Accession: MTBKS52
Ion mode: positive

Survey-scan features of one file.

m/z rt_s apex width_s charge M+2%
130.966 618 3.8e1 11 - -
706.300 618 1.5e1 5 - -
141.984 619 1.4e1 6 - -
366.144 619 4.7e1 13 - -
115.960 619 2.4e1 8 - -
135.112 619 2.3e1 5 - -
376.302 620 3.7e1 6 - -
143.959 620 1.6e1 3 - -
368.646 621 1.7e1 5 - -
151.095 621 1.4e1 4 - -
111.518 621 2.1e1 3 - -
191.172 621 1.6e1 7 - -
477.273 622 6.0e1 7 - -
139.987 622 3.0e1 21 - -
115.964 622 2.6e1 36 - -
425.285 622 3.8e1 6 - -
660.366 622 3.4e1 8 - -
341.263 622 2.2e1 9 - -
404.330 623 3.4e1 4 - -
515.316 623 1.9e1 5 - -
376.297 624 3.0e1 4 - -
366.138 624 2.9e1 8 - -
701.350 624 2.8e1 7 - -
135.116 624 1.8e1 5 - -
113.016 624 1.5e1 6 - -
335.258 625 5.7e1 4 - -
695.390 625 3.2e1 6 - -
140.998 625 2.0e1 4 - -
184.977 626 1.9e1 4 - -
186.956 626 4.6e1 5 - -
130.963 627 3.2e1 5 - -
367.637 627 1.8e1 5 - -
452.233 628 1.8e1 6 - -
141.956 628 4.2e1 14 - -
143.955 629 2.7e1 7 - -
112.958 629 1.5e1 12 - -
477.267 630 3.4e1 3 - -
159.961 630 1.4e1 5 - -
261.217 631 4.3e1 3 - -
677.359 631 1.9e1 5 - -
354.271 631 5.5e1 10 - -
140.994 631 1.8e1 4 - -
110.014 632 3.0e1 14 - -
515.308 632 1.9e1 4 - -
497.308 633 3.3e1 5 - -
415.214 633 1.4e1 3 - -
367.141 635 3.9e1 11 - -
130.962 635 3.1e1 5 - -
112.516 635 1.5e1 10 - -
732.267 635 2.1e1 5 - -
111.980 635 2.0e1 13 - -
701.348 636 2.6e1 6 - -
243.206 636 1.4e1 5 - -
130.966 636 3.6e1 13 - -
157.997 636 1.6e1 6 - -
141.962 637 4.7e1 7 - -
452.241 637 1.6e1 8 - -
101.067 637 1.4e1 6 - -
492.277 638 2.2e1 5 - -
732.282 638 2.1e1 3 - -
186.956 638 4.6e1 8 - -
139.986 638 4.5e1 15 - -
595.285 638 3.6e1 4 - -
113.013 638 1.4e1 8 - -
577.268 639 2.5e1 5 - -
478.270 639 1.4e1 4 - -
694.385 640 5.6e1 5 - -
701.337 640 2.0e1 4 - -
184.988 641 2.7e1 9 - -
694.401 641 5.8e1 6 - -
497.296 641 1.3e1 3 - -
468.306 642 1.6e1 7 - -
169.977 642 1.6e1 6 - -
521.304 642 1.4e1 6 - -
261.217 644 2.0e1 4 - -
101.071 644 1.5e1 11 - -
100.507 646 3.8e1 27 - -
111.982 646 1.6e1 4 - -
157.083 646 1.5e1 7 - -
241.882 647 2.0e1 6 - -
143.960 648 2.4e1 4 - -
141.959 649 5.5e1 16 - -
110.018 649 3.2e1 9 - -
115.963 650 2.9e1 13 - -
139.987 650 3.3e1 5 - -
241.877 650 1.9e1 6 - -
140.991 650 1.9e1 4 - -
158.000 651 2.0e1 5 - -
186.955 652 4.5e1 9 - -
154.984 652 2.6e1 4 - -
128.952 654 3.8e1 12 - -
577.272 654 1.8e1 3 - -
1016.533 654 1.6e1 4 - -
111.981 654 2.3e1 10 - -
494.320 656 1.5e1 8 - -
113.011 656 1.4e1 9 - -
278.215 656 5.6e1 8 - -
112.513 656 1.7e1 5 - -
113.962 657 5.6e1 72 - -
130.963 657 3.0e1 12 - -
139.988 658 3.2e1 3 - -
115.963 660 2.8e1 12 - -
577.266 660 2.0e1 8 - -
141.957 660 4.7e1 16 - -
1016.516 662 1.5e1 6 - -
157.082 662 1.6e1 6 - -
528.233 663 3.1e1 3 - -
558.160 664 4.0e1 13 - -
110.016 664 3.3e1 19 - -
469.227 665 3.9e1 6 - -
528.240 665 4.0e1 3 - -
561.178 665 2.7e1 3 - -
1009.499 665 1.7e1 6 - -
186.955 666 4.3e1 7 - -
139.984 667 3.0e1 10 - -
494.313 667 1.7e1 5 - -
112.957 667 1.4e1 5 - -
169.973 667 1.4e1 8 - -
559.157 668 2.8e1 12 - -
334.239 668 7.9e1 5 - -
469.237 668 3.3e1 4 - -
143.957 668 3.2e1 15 - -
111.518 668 2.7e1 27 - -
139.987 670 4.3e1 7 - -
480.287 670 3.3e1 7 - -
500.262 670 3.2e1 8 - -
506.259 671 2.0e1 5 - -
596.310 671 1.4e1 3 - -
140.992 671 1.8e1 5 - -
619.251 672 2.8e1 5 - -
602.235 672 1.7e1 3 - -
452.236 672 5.5e1 11 - -
543.309 673 2.9e1 6 - -
287.622 673 1.8e1 5 - -
542.312 673 7.3e1 4 - -
601.262 674 5.0e1 5 - -
139.983 674 3.5e1 4 - -
620.258 674 1.4e1 4 - -
113.013 674 1.8e1 14 - -
240.093 675 1.8e1 6 - -
634.193 675 1.6e1 4 - -
542.318 675 7.1e1 7 - -
632.183 675 3.5e1 7 - -
338.275 675 1.6e1 4 - -
337.269 677 5.5e1 16 - -
635.193 677 4.5e1 12 - -
601.250 677 4.1e1 8 - -
596.298 678 1.8e1 6 - -
497.302 679 5.5e1 6 - -
561.277 679 2.3e1 4 - -
115.962 680 2.3e1 7 - -
632.188 680 2.7e1 5 - -
412.204 680 1.6e1 7 - -
141.957 681 3.9e1 8 - -
112.514 681 1.5e1 14 - -
128.949 681 3.5e1 14 - -
261.220 681 3.0e1 9 - -
145.950 681 1.4e1 4 - -
130.964 682 2.7e1 16 - -
482.321 682 2.0e1 6 - -
354.273 682 3.0e1 4 - -
559.169 682 2.0e1 3 - -
469.230 683 6.9e1 3 - -
115.967 683 2.1e1 3 - -
535.197 683 1.4e1 4 - -
505.245 684 3.7e1 5 - -
293.211 684 1.8e1 3 - -
110.016 684 3.5e1 46 - -
184.987 684 2.7e1 7 - -
115.963 685 2.3e1 3 - -
501.265 685 1.4e1 4 - -
460.271 685 2.9e1 7 - -
529.251 686 6.3e1 6 - -
471.123 686 2.2e1 4 - -
563.188 686 1.7e1 4 - -
984.533 686 1.6e1 6 - -
469.224 686 7.3e1 16 - -
139.988 686 3.5e1 5 - -
452.234 687 4.5e1 5 - -
288.629 687 3.1e1 4 - -
500.269 687 2.9e1 3 - -
527.231 688 6.2e1 11 - -
507.265 688 5.8e1 16 - -
334.243 688 2.5e1 5 - -
560.177 688 2.7e1 6 - -
186.956 689 3.4e1 6 - -
287.620 689 2.1e1 6 - -
529.244 689 6.8e1 12 - -
140.992 689 1.9e1 6 - -
184.982 690 3.0e1 14 - -
480.294 691 3.6e1 6 - -
497.309 691 3.5e1 6 1 -
334.247 691 1.8e1 4 - -
288.623 691 1.4e1 5 - -
113.015 691 1.4e1 14 - -
141.956 692 4.5e1 6 - -
568.223 692 3.2e1 3 - -
619.260 692 2.2e1 4 - -
571.232 692 1.6e1 4 - -
532.337 693 4.7e1 10 - -
601.245 693 2.2e1 4 - -
542.305 693 5.2e1 6 - -
261.218 693 4.9e1 8 - -
336.257 693 4.4e1 6 - -
143.957 693 2.9e1 31 - -
497.300 693 2.8e1 3 - -
115.961 693 2.1e1 4 - -
558.155 694 2.0e1 7 - -
568.219 695 3.1e1 8 - -
111.979 695 1.4e1 3 - -
186.961 695 3.4e1 4 - -
650.194 696 1.8e1 5 - -
571.236 696 1.7e1 5 - -
530.238 696 1.6e1 5 - -
142.985 697 1.4e1 4 - -
597.291 697 5.6e1 5 - -
619.271 697 5.4e1 12 - -
115.965 697 2.6e1 6 - -
579.278 698 8.0e1 10 - -
500.269 698 1.4e1 4 - -
338.278 698 2.6e1 4 - -
633.178 698 1.6e1 3 - -
412.204 698 1.5e1 6 - -
354.268 700 3.5e1 3 - -
182.976 700 1.9e1 6 - -
620.270 700 1.5e1 3 - -
115.966 701 2.9e1 4 - -
112.516 701 1.8e1 2 - -
157.080 701 1.4e1 6 - -
597.297 702 4.8e1 5 - -
261.217 702 2.9e1 4 - -
130.964 702 2.4e1 11 - -
140.994 702 2.2e1 19 - -
653.214 702 1.5e1 4 - -
184.983 702 2.6e1 3 - -
154.982 703 1.6e1 3 - -
350.144 703 1.5e1 4 - -
335.151 703 1.4e1 7 - -
158.959 704 7.0e1 16 - -
241.883 704 1.9e1 7 - -
141.964 706 6.4e1 4 - -
139.988 706 3.9e1 5 - -
471.235 706 1.7e1 4 - -
117.960 707 1.4e1 6 - -
184.981 708 3.6e1 3 - -
336.254 708 2.8e1 10 - -
489.253 709 4.2e1 4 - -
115.961 711 2.5e1 6 - -
157.996 711 1.5e1 4 - -
523.264 712 2.5e1 4 - -
522.277 712 4.2e1 6 - -
459.327 712 2.6e1 4 - -
261.219 713 2.3e1 8 - -
141.958 714 5.1e1 5 - -
113.960 714 4.5e1 3 - -
139.986 714 5.1e1 34 - -
165.983 714 1.8e1 12 - -
223.980 714 1.5e1 7 - -
542.410 714 1.4e1 5 - -
433.227 715 5.1e1 13 - -
101.068 715 1.5e1 15 - -
182.964 715 3.0e1 3 - -
128.949 715 2.8e1 4 - -
130.965 716 1.9e1 4 - -
547.367 716 1.7e1 11 - -
113.961 716 4.5e1 7 - -
415.217 716 2.3e1 2 - -
529.236 716 1.9e1 8 - -
157.078 716 1.5e1 8 - -
528.400 717 7.5e1 13 1 -
542.417 717 2.1e1 6 - -
534.367 717 1.8e1 8 - -
111.977 717 1.7e1 5 - -
112.514 717 2.0e1 24 - -
467.349 718 3.5e1 5 - -
184.985 718 3.3e1 11 - -
140.990 718 2.4e1 4 - -
130.967 718 2.0e1 6 - -
512.398 719 1.5e1 7 - -
446.314 720 7.9e1 6 - -
113.012 720 2.1e1 14 - -
367.307 720 1.7e1 3 - -
481.362 720 1.4e1 4 - -
423.325 720 7.9e1 12 - -
110.016 720 3.5e1 36 - -
573.418 720 1.6e1 5 - -
410.339 721 7.2e1 10 - -
380.320 721 7.1e1 4 - -
157.082 721 1.5e1 6 - -
459.329 721 5.3e1 7 - -
113.964 721 4.4e1 4 - -
529.395 721 1.9e1 5 - -
117.961 721 1.3e1 4 - -
337.276 722 2.3e1 4 - -
182.969 723 2.5e1 5 - -
158.960 723 6.6e1 8 - -
433.232 723 3.2e1 5 - -
140.994 723 2.1e1 4 - -
393.314 724 2.7e1 5 - -
416.303 724 2.5e1 4 - -
437.338 724 1.9e1 4 - -
336.283 725 5.8e1 4 - -
143.957 725 3.9e1 20 - -
141.955 725 3.4e1 4 - -
577.383 725 1.9e1 5 - -
305.266 725 1.6e1 4 - -
503.347 725 3.3e1 11 1 -
455.193 725 1.6e1 4 - -
165.981 726 2.1e1 10 - -
352.304 726 2.1e1 4 - -
243.878 726 1.4e1 5 - -
366.319 727 7.1e1 3 - -
158.960 728 5.7e1 28 - -
595.257 728 1.7e1 4 - -
349.285 728 4.1e1 6 - -
140.985 728 2.3e1 3 - -
476.278 728 2.3e1 6 - -
537.324 728 2.0e1 3 - -
518.315 729 4.7e1 6 - -
100.008 729 1.6e1 6 - -
485.378 729 1.4e1 5 - -
459.327 730 5.6e1 4 - -
480.295 730 3.4e1 5 - -
314.242 730 2.7e1 4 - -
154.986 730 1.9e1 6 - -
358.262 730 6.0e1 4 - -
113.960 730 3.9e1 8 - -
336.289 730 3.9e1 5 - -
337.278 730 1.8e1 5 - -
411.345 731 1.4e1 3 - -
544.341 731 1.4e1 4 - -
327.245 731 6.7e1 14 - -
579.278 731 4.3e1 5 - -
366.319 732 6.2e1 3 - -
128.953 732 2.3e1 10 - -
532.380 732 1.6e1 3 - -
498.353 733 5.9e1 4 - -
449.271 733 3.1e1 5 - -
115.963 733 2.8e1 20 - -
349.290 733 4.2e1 4 - -
186.963 733 3.6e1 9 - -
405.260 733 2.5e1 8 - -
480.304 733 2.2e1 5 - -
130.965 733 1.9e1 8 - -
523.354 734 7.2e1 4 - -
518.315 735 3.7e1 4 - -
112.514 735 2.0e1 3 - -
305.268 736 1.4e1 5 - -
327.248 736 6.9e1 10 - -
184.983 736 3.7e1 3 - -
579.283 736 2.5e1 5 - -
283.221 736 2.4e1 4 - -
415.292 738 5.3e1 8 - -
143.957 738 4.1e1 10 - -
449.282 738 2.4e1 7 - -
115.960 738 2.1e1 3 - -
140.951 738 1.6e1 5 - -
157.081 738 2.0e1 3 - -
144.975 738 1.6e1 4 - -
335.255 739 5.5e1 10 - -
518.304 739 2.8e1 5 - -
186.961 741 3.6e1 6 - -
165.980 741 1.6e1 5 - -
143.960 742 4.6e1 5 - -
241.879 742 2.0e1 6 - -
184.982 743 4.7e1 5 - -
128.949 743 2.7e1 21 - -
243.889 743 1.5e1 5 - -
157.088 743 1.8e1 5 - -
141.956 744 5.3e1 10 - -
130.967 744 1.8e1 9 - -
283.224 744 1.6e1 5 - -
480.308 745 3.9e1 5 - -
111.517 745 4.1e1 41 - -
143.957 745 3.7e1 4 - -
241.883 746 2.2e1 3 - -
113.014 746 2.5e1 12 - -
139.986 747 6.2e1 24 - -
184.986 748 4.3e1 4 - -
366.365 748 3.3e1 15 - -
523.350 748 7.6e1 4 - -
137.963 748 1.9e1 5 - -
156.981 749 1.5e1 2 - -
241.886 749 2.3e1 4 - -
100.009 749 1.7e1 13 - -
415.297 749 1.6e1 5 - -
184.980 750 4.6e1 9 - -
112.515 751 2.4e1 14 - -
128.953 751 2.2e1 7 - -
335.255 751 2.2e1 5 - -
468.380 751 2.0e1 4 - -
157.082 751 2.0e1 9 - -
605.401 751 1.3e1 6 - -
561.392 752 3.1e1 7 - -
140.952 752 2.5e1 16 - -
182.956 752 2.4e1 2 - -
243.879 752 2.2e1 9 - -
429.322 753 2.5e1 4 - -
158.959 753 5.1e1 9 - -
140.992 753 2.7e1 13 - -
